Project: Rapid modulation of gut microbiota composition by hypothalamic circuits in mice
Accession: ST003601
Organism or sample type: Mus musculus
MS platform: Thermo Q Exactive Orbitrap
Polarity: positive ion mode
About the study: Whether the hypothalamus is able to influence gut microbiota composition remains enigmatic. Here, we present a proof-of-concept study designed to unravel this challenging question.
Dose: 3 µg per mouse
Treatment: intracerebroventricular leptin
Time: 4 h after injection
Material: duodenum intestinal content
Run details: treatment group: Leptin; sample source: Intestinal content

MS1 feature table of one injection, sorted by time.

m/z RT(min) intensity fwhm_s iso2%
293.8956 20.01 3.8e4 71 -
250.9027 20.01 3.5e4 100 -
156.1019 20.01 3.3e4 148 -
136.0870 20.01 3.3e4 38 -
198.0042 20.01 2.9e4 45 -
107.0604 20.01 2.8e4 80 -
195.9935 20.01 2.7e4 61 -
106.0394 20.01 2.4e4 42 -
88.0757 20.06 8.6e5 45 -
130.1590 20.06 7.8e5 70 -
188.1757 20.06 5.6e5 16 -
192.9444 20.06 2.2e5 106 -
165.9254 20.06 9.1e4 151 -
175.9542 20.06 7.3e4 116 -
113.0840 20.06 4.1e4 13 -
199.9172 20.06 3.2e4 112 -
168.1019 20.06 2.4e4 42 -
129.1046 20.12 2.8e4 74 -
124.0393 20.17 2.9e4 189 -
104.0706 20.28 1.1e6 32 -
61.0287 20.28 3.0e5 42 -
118.0662 20.28 1.3e5 16 -
83.0809 20.28 1.1e5 45 -
201.1233 20.28 1.0e5 35 -
175.1075 20.28 9.0e4 38 -
111.0442 20.28 8.0e4 19 -
170.0811 20.28 5.8e4 128 -
112.0588 20.28 3.3e4 22 -
158.0811 20.28 3.3e4 187 -
179.1178 20.28 3.1e4 264 -
202.1801 20.28 2.9e4 29 -
298.2737 20.28 2.7e4 35 -
181.9882 20.33 1.6e5 22 -
196.0039 20.33 4.9e4 19 -
156.1131 20.33 3.0e4 148 -
154.0611 20.33 2.7e4 112 -
148.0797 20.33 2.7e4 74 -
72.0445 20.33 2.5e4 103 -
159.1492 20.38 1.2e5 19 -
225.0294 20.44 3.5e5 54 -
